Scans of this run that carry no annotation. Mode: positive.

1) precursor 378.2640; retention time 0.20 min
> 55.0553|2
> 83.0849|10
> 100.1103|100
> 214.9492|5
> 256.9583|23
> 257.9612|27
> 274.9662|5
> 275.9714|4

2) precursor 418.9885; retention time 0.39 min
> 104.9926|32
> 149.0225|3
> 172.9800|12
> 186.9944|91
> 254.9812|67
> 255.0564|4
> 255.0717|25
> 268.9976|100
> 276.9416|8
> 337.0923|5
> 337.1415|5
> 358.9553|3
> 418.9908|35

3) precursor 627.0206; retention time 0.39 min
> 135.0027|28
> 186.9943|11
> 217.0052|6
> 217.0791|13
> 262.9813|3
> 268.9977|25
> 299.0081|100
> 299.0834|7
> 299.1174|3
> 328.9248|3
> 350.9968|3
> 381.0039|6
> 381.0523|3
> 381.0868|28
> 381.1175|4
> 432.9998|11
> 463.0132|51
> 463.0757|2
> 463.0970|8
> 466.9670|3
> 492.9297|3
> 515.0099|7
> 545.0139|45
> 545.0908|14
> 545.3362|9
> 548.9642|4
> 608.9813|3
> 627.0171|67

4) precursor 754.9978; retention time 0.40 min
> 135.0063|2
> 186.9944|5
> 262.9811|15
> 268.9973|12
> 273.1001|2
> 344.9831|100
> 426.9858|25
> 427.1227|4
> 508.9885|69
> 509.1363|2
> 509.1759|9
> 590.9926|52
> 591.0988|4
> 591.1780|3
> 664.9199|3
> 672.9950|16
> 694.9453|7
> 754.9998|56

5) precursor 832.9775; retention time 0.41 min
> 186.9939|10
> 268.9973|62
> 351.0004|10
> 422.9656|2
> 433.0030|54
> 515.0048|71
> 586.9696|7
> 597.0133|4
> 668.9713|27
> 750.9749|3
> 832.9779|100

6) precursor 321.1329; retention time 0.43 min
> 62.9849|1
> 91.0108|1
> 148.0053|1
> 176.9892|4
> 219.1789|1
> 229.0054|1
> 233.0384|6
> 239.0879|2
> 239.1227|5
> 239.1329|1
> 249.1343|1
> 260.9835|1
> 261.1101|2
> 261.1454|1
> 262.9801|6
> 280.1509|1
> 303.1553|1
> 303.1669|1
> 321.1291|100

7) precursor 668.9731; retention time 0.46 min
> 268.9971|38
> 316.9213|11
> 398.9207|13
> 409.1614|4
> 444.9267|14
> 444.9460|9
> 486.8937|14
> 504.8488|19
> 526.9302|10
> 586.9560|10
> 608.9260|5
> 668.9637|100

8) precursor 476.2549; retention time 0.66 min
> 59.0625|7
> 60.0656|5
> 70.0693|2
> 88.0771|17
> 88.1143|13
> 89.0803|2
> 89.1162|5
> 100.1204|1
> 119.0842|5
> 133.0655|1
> 133.0881|3
> 251.0498|2
> 252.0459|1
> 297.1281|4
> 308.1102|1
> 363.1671|3
> 364.1809|6
> 387.1787|3
> 388.1764|3
> 389.1859|12
> 416.2193|4
> 420.2317|3
> 441.3179|5
> 459.2194|6
> 459.2770|4
> 459.2939|7
> 476.2566|100

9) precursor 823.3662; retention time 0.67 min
> 409.1615|26
> 437.1920|100
> 823.3588|32

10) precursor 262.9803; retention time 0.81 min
> 82.9995|8
> 101.0079|15
> 101.0125|6
> 104.9928|52
> 125.0964|1
> 143.0177|9
> 143.0538|27
> 161.0657|14
> 164.9135|5
> 180.9811|6
> 202.9676|2
> 203.0754|21
> 203.0902|7
> 203.1135|32
> 220.9744|12
> 262.9785|100

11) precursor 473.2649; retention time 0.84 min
> 59.0630|36
> 255.0444|3
> 473.2604|100

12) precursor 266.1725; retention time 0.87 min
> 101.0591|7
> 107.9684|1
> 122.0316|3
> 149.0233|44
> 150.0254|57
> 165.0030|9
> 266.1729|100

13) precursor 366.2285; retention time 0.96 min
> 88.0762|49
> 88.1128|100
> 366.2292|16

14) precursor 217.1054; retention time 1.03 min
> 54.9887|2
> 98.9751|26
> 114.9204|2
> 128.0625|1
> 129.0689|4
> 155.0717|6
> 157.0181|21
> 173.0772|1
> 174.9380|4
> 217.1033|100

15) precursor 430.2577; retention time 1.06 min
> 59.0631|8
> 88.0766|26
> 88.1138|100
> 311.2968|37
> 311.9603|10
> 333.3056|3
> 372.1603|14
> 413.3603|3

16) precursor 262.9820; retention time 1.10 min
> 83.0024|7
> 101.0073|14
> 101.9502|4
> 104.9923|71
> 105.0250|6
> 119.0166|4
> 120.0807|2
> 121.0284|3
> 143.0172|6
> 143.0540|23
> 161.0266|4
> 161.0641|2
> 162.0087|3
> 180.9769|15
> 203.0740|3
> 203.0891|3
> 203.1119|10
> 204.9375|5
> 220.9679|2
> 245.2343|2
> 262.9805|100

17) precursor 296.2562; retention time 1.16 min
> 88.0760|1
> 121.0273|2
> 149.0228|65
> 166.0067|2
> 184.0175|4
> 205.0849|6
> 208.9311|2
> 240.0796|2
> 279.1607|11
> 279.1804|2
> 296.2553|100

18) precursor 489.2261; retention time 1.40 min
> 81.0345|1
> 105.0704|51
> 119.0475|13
> 121.0642|2
> 128.9504|1
> 207.1147|2
> 211.0613|3
> 233.1224|3
> 244.1247|1
> 247.0944|2
> 249.1128|7
> 265.1046|2
> 269.1440|1
> 283.1784|2
> 293.0999|7
> 295.1932|1
> 317.1016|2
> 324.9771|1
> 362.9870|1
> 368.8521|2
> 368.9428|1
> 369.1679|15
> 383.1490|7
> 426.9409|2
> 429.1980|2
> 429.2535|2
> 472.3363|1
> 489.2259|100

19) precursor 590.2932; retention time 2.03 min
> 104.1069|7
> 146.9809|2
> 327.2863|4
> 473.2622|58
> 532.3356|98
> 573.4009|3
> 590.2946|100

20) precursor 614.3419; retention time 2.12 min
> 104.1067|10
> 327.2881|2
> 451.2184|27
> 473.2620|43
> 511.2311|2
> 532.3355|100
> 554.3162|12
> 614.3363|65

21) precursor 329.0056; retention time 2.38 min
> 67.0538|2
> 89.1164|7
> 98.9845|78
> 174.9902|64
> 176.9877|16
> 183.0629|14
> 227.1425|5
> 250.9984|17
> 252.9957|40
> 255.1179|4
> 262.9776|10
> 268.2655|10
> 311.3097|5
> 312.1494|11
> 329.0044|100

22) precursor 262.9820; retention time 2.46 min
> 82.9993|8
> 101.0084|37
> 104.9925|98
> 119.0175|2
> 128.9550|2
> 143.0189|14
> 143.0540|27
> 161.0666|15
> 172.1055|2
> 177.1398|10
> 180.9753|13
> 203.0740|21
> 203.1109|25
> 204.9406|8
> 220.9705|8
> 235.0839|8
> 262.9795|100

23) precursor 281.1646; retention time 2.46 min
> 121.0298|2
> 122.0293|6
> 123.0336|3
> 149.0221|54
> 150.0259|80
> 151.0277|100
> 158.9966|2
> 159.0311|4
> 161.0344|3
> 206.0893|7
> 207.0897|13
> 281.1619|8

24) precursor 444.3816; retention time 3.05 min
> 59.0623|64
> 59.0720|9
> 88.1132|5
> 102.1286|2
> 128.9522|2
> 185.1135|5
> 254.9432|2
> 311.2889|5
> 344.8765|2
> 347.3101|4
> 384.8879|1
> 399.2480|1
> 427.3718|4
> 444.3755|100

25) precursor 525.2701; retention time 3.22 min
> 213.0047|5
> 391.2116|20
> 405.2277|4
> 409.2228|4
> 465.2475|100
> 525.2672|27

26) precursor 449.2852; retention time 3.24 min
> 59.0619|3
> 104.9916|10
> 315.2227|9
> 367.2803|100
> 389.2609|18
> 449.2829|30

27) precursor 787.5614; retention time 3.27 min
> 309.2099|29
> 327.2188|10
> 383.2474|14
> 401.2551|9
> 443.1980|3
> 443.2673|100
> 475.2979|4
> 618.3089|2
> 635.4941|14
> 653.4993|11
> 695.5130|10
> 719.5715|4
> 727.5378|32
> 787.5554|96

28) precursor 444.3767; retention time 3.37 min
> 59.0621|100
> 88.1126|4
> 100.1113|4
> 147.1080|5
> 161.1358|4
> 185.1166|59
> 199.1691|13
> 203.1289|4
> 256.9606|3
> 283.2675|3
> 297.2409|8
> 309.2090|5
> 310.2107|19
> 311.2937|26
> 315.2539|14
> 322.9259|5
> 323.2215|7
> 324.2286|6
> 325.2736|5
> 327.2198|4
> 328.2229|14
> 382.8271|5
> 384.2460|7
> 427.2675|6
> 427.3352|4
> 427.3758|16
> 442.8226|4
> 444.3754|74

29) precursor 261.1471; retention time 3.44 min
> 98.9756|100
> 99.9791|22
> 116.9869|3
> 140.0014|24
> 140.9607|5
> 141.0043|20
> 141.0415|2
> 158.9955|12
> 159.0325|16
> 160.0004|7
> 160.0360|21
> 177.0418|7
> 178.0077|2
> 200.9678|3
> 201.0620|16
> 220.0970|3

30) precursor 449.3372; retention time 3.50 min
> 59.0626|100
> 367.2790|3
> 449.3352|77

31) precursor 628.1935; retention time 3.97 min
> 73.0474|2
> 207.0313|5
> 223.0634|25
> 225.0409|3
> 241.0734|4
> 266.9976|18
> 281.0500|19
> 285.0087|4
> 297.0817|11
> 299.0606|3
> 341.0156|17
> 355.0682|89
> 359.0252|4
> 371.0994|100
> 415.2499|5
> 429.0879|18
> 445.1182|27
> 453.3619|4
> 577.1193|3
> 593.1530|10
> 611.1644|4
> 611.4702|4
> 619.8704|3
> 628.1923|51

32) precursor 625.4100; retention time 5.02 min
> 105.0700|14
> 119.0509|1
> 519.3242|1
> 607.3990|1
> 625.4077|100

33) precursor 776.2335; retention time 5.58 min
> 184.0719|2
> 207.0305|3
> 221.0812|3
> 223.0600|6
> 266.9998|5
> 281.0494|17
> 281.0630|7
> 285.0093|3
> 297.0795|6
> 299.0632|6
> 341.0179|12
> 355.0662|43
> 359.0275|2
> 371.1016|35
> 429.0856|23
> 445.1189|25
> 503.1045|18
> 519.1368|3
> 519.1581|2
> 653.5051|2
> 717.5419|3
> 741.1908|24
> 776.2267|100

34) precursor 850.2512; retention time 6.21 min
> 221.0829|1
> 223.0619|4
> 266.9974|4
> 281.0497|9
> 285.0083|1
> 297.0806|4
> 299.0613|2
> 341.0172|10
> 355.0684|44
> 359.0274|3
> 371.0999|34
> 415.0348|2
> 429.0872|17
> 445.1182|22
> 463.1283|1
> 503.1058|6
> 519.1346|4
> 577.1229|3
> 593.1579|1
> 739.5673|2
> 790.4906|1
> 815.2102|16
> 850.2468|100

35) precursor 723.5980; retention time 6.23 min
> 184.0726|8
> 510.5179|2
> 516.5131|1
> 534.5241|2
> 540.5281|16
> 664.5198|33
> 723.5930|100

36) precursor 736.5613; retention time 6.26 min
> 264.2697|1
> 294.2790|3
> 346.0133|1
> 469.8032|3
> 516.5114|10
> 517.5159|1
> 534.5224|12
> 535.5269|3
> 579.5281|1
> 645.0208|1
> 666.4556|1
> 670.4409|2
> 696.4608|2
> 697.4666|1
> 707.0240|8
> 707.5260|5
> 736.5594|100

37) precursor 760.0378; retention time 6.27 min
> 184.0723|4
> 445.1976|3
> 516.5062|5
> 534.5231|2
> 578.6803|2
> 579.5315|94
> 580.5339|18
> 581.3915|5
> 624.9159|5
> 670.4401|3
> 715.4650|6
> 716.4579|3
> 716.5213|10
> 717.0223|4
> 760.0371|100

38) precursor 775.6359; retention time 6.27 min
> 184.0727|25
> 195.0036|4
> 581.5380|3
> 715.4529|15
> 717.5865|100
> 775.6418|10

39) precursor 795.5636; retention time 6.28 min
> 184.9651|1
> 202.9773|1
> 261.2281|1
> 262.0491|70
> 795.5624|100

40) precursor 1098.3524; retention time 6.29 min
> 556.5008|7
> 680.4966|12
> 681.4945|5
> 739.5667|100
> 740.5689|68
> 741.5692|3
> 1098.3601|79

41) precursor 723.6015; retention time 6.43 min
> 510.5199|3
> 516.5087|2
> 534.5259|1
> 540.5289|17
> 664.5216|33
> 723.5943|100

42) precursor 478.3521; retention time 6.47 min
> 88.0768|27
> 88.1130|100
> 149.0232|3
> 478.3549|14

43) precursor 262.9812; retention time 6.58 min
> 82.9975|18
> 86.0953|4
> 101.0090|18
> 104.9921|48
> 105.0295|5
> 119.0182|8
> 132.1362|20
> 142.9743|12
> 143.0199|2
> 143.0547|35
> 161.0658|6
> 180.0149|2
> 203.0756|16
> 203.1121|11
> 204.1424|9
> 245.1597|5
> 262.9788|100

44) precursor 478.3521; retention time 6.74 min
> 88.0765|19
> 88.1130|100
> 478.3511|15

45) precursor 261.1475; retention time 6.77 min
> 71.9538|4
> 98.9753|100
> 99.9791|28
> 140.0017|26
> 140.9633|10
> 141.0060|28
> 141.0368|6
> 155.0679|3
> 158.0078|5
> 158.9948|17
> 159.0332|27
> 159.9967|25
> 160.0327|19
> 177.0040|5
> 177.0434|8
> 178.0096|3
> 178.0449|7
> 200.0585|3
> 201.0621|16

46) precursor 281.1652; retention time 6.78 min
> 121.0277|5
> 122.0306|4
> 123.0327|3
> 149.0225|56
> 150.0255|76
> 151.0273|100
> 161.0298|3
> 205.0838|3
> 206.0877|6
> 207.0901|17
> 281.1652|9

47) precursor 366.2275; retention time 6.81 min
> 88.0765|23
> 88.1129|100
> 366.2251|4

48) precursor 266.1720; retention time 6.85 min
> 121.0272|12
> 122.0309|12
> 123.0537|3
> 149.0222|97
> 150.0264|100
> 165.0053|3
> 192.0740|3
> 193.9771|2
> 205.0859|4
> 206.0874|5
> 206.0984|2
> 266.1715|82

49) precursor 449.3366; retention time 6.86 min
> 59.0622|100
> 189.1579|5
> 389.0475|11

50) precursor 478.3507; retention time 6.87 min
> 88.0762|21
> 88.1124|100
> 478.3491|23

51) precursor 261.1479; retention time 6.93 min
> 98.9755|100
> 99.9795|17
> 99.9836|15
> 116.9863|6
> 139.9983|41
> 141.0031|10
> 141.0402|3
> 158.9943|17
> 159.0027|8
> 159.0313|26
> 159.9982|30
> 160.0352|28
> 177.0031|9
> 178.0627|7
> 178.0796|7
> 200.9662|2
> 201.0152|2
> 201.0262|7
> 201.0595|28
> 203.1126|12
> 220.0911|8
> 226.1774|20

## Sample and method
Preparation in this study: Serum lipid extraction.
Material: lipid standards
Method: LC-QTOF positive mode
Run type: standard
Study: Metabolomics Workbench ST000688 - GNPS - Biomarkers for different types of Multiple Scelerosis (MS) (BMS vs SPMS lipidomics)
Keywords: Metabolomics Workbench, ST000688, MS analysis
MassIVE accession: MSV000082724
